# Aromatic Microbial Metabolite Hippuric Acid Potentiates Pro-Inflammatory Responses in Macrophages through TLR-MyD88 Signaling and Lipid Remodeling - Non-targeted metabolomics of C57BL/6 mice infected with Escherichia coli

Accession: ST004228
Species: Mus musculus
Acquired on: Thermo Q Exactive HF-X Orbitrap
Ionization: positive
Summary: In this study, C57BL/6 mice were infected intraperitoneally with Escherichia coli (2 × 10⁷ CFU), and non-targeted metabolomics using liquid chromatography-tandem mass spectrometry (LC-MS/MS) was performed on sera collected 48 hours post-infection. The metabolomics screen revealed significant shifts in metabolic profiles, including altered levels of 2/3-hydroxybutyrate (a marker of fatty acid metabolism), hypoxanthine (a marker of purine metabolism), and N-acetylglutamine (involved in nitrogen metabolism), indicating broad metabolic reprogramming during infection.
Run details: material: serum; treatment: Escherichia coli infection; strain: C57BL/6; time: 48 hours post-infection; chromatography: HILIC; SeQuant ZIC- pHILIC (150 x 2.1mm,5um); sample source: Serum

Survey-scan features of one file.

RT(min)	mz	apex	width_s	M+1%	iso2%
16.15	68.734	2.9e5	19	-	-
16.17	212.033	1.1e6	25	-	-
16.17	62.982	8.7e5	3	-	-
16.17	274.904	8.1e5	6	-	-
16.17	340.871	5.4e5	17	-	-
16.17	64.019	3.6e5	13	-	-
16.17	667.794	3.5e5	18	-	-
16.17	516.847	3.0e5	22	-	-
16.19	168.951	1.0e6	12	-	-
16.19	239.090	7.9e5	21	-	-
16.19	301.142	3.6e5	21	-	-
16.19	401.852	3.1e5	8	-	-
16.21	608.779	3.4e5	11	-	-
16.21	454.834	3.2e5	9	-	-
16.23	440.839	5.6e5	9	-	-
16.23	494.865	5.4e5	23	-	-
16.23	282.910	3.2e5	10	-	-
16.23	626.841	2.8e5	9	-	-
16.24	396.849	3.4e6	8	-	-
16.24	502.814	1.1e6	9	-	-
16.24	418.857	5.5e5	9	-	-
16.24	480.858	3.9e5	9	-	-
16.24	674.750	2.8e5	4	-	-
16.26	106.972	7.0e6	7	-	-
16.26	356.857	5.0e6	9	4	7
16.26	462.821	2.2e6	8	-	-
16.26	79.990	1.9e6	6	-	-
16.26	396.875	9.3e5	9	-	-
16.26	542.858	7.8e5	9	-	-
16.26	568.786	7.1e5	10	-	-
16.26	228.007	3.1e5	11	-	-
16.26	502.840	2.9e5	9	-	-
16.28	118.087	4.4e6	6	-	-
16.28	334.875	1.4e6	11	-	-
16.28	224.913	8.0e5	8	-	-
16.28	84.912	5.7e5	16	-	-
16.28	564.841	4.0e5	9	-	-
16.28	144.924	3.9e5	8	-	-
16.28	458.876	3.4e5	10	-	-
16.28	212.092	3.3e5	11	-	-
16.30	312.893	1.9e6	9	-	-
16.30	290.911	1.5e6	10	-	-
16.30	228.910	1.1e6	10	-	-
16.30	374.893	7.8e5	10	-	-
16.30	268.903	6.5e5	10	-	-
16.32	306.859	1.7e6	10	-	-
16.32	80.954	1.0e6	12	-	-
16.32	412.823	7.1e5	9	-	-
16.32	302.855	5.7e5	11	-	-
16.34	280.874	1.2e6	10	-	-
16.34	372.831	1.1e6	9	-	-
16.34	478.795	6.2e5	9	-	-
16.34	350.849	4.2e5	7	-	-
16.34	342.848	3.7e5	13	-	-
16.34	518.788	3.4e5	8	-	-
16.34	308.857	2.9e5	7	-	-
16.36	266.866	3.1e6	9	-	-
16.36	122.946	1.8e6	11	-	-
16.36	258.892	1.6e6	9	-	-
16.36	306.885	4.4e5	10	-	-
16.36	202.893	4.4e5	10	-	-
16.36	328.867	4.3e5	9	-	-
16.36	268.864	4.2e5	10	-	-
16.38	135.102	5.4e6	41	-	-
16.38	200.894	3.2e6	9	-	-
16.38	428.797	3.1e5	8	-	-
16.38	244.884	2.7e5	11	-	-
16.39	79.990	4.8e6	15	2	8
16.39	114.092	4.4e6	8	-	-
16.39	236.910	2.5e6	28	-	-
16.39	152.129	1.9e6	10	-	-
16.39	322.833	7.7e5	10	-	-
16.39	388.805	4.7e5	8	-	-
16.39	318.829	3.0e5	7	-	-
16.41	214.928	3.8e6	7	-	-
16.41	194.085	3.4e6	12	-	-
16.41	171.113	3.2e6	8	-	-
16.41	96.928	2.2e6	6	-	-
16.41	282.840	1.3e6	12	-	-
16.41	444.771	3.0e5	8	-	-
16.43	216.868	1.0e6	14	-	-
16.43	218.867	2.7e5	12	-	-
16.45	138.920	1.5e6	12	-	-
16.45	176.969	3.6e5	7	-	-
16.45	404.779	2.9e5	14	-	-
16.47	178.874	1.4e6	12	-	-
16.47	322.859	3.3e5	14	-	-
16.49	176.876	6.4e6	8	-	-
16.49	214.928	4.9e6	11	-	-
16.49	59.061	1.9e6	6	-	-
16.49	298.814	9.3e5	13	-	-
16.49	243.981	9.1e5	15	-	-
16.49	232.041	5.9e5	18	-	-
16.49	338.807	5.1e5	11	-	-
16.49	198.923	4.1e5	15	-	-
16.49	354.781	3.3e5	10	-	-
16.51	277.096	5.7e5	28	-	-
16.51	254.882	3.0e5	15	-	-
16.53	252.884	1.9e6	16	-	-
16.55	104.071	4.4e6	17	-	-
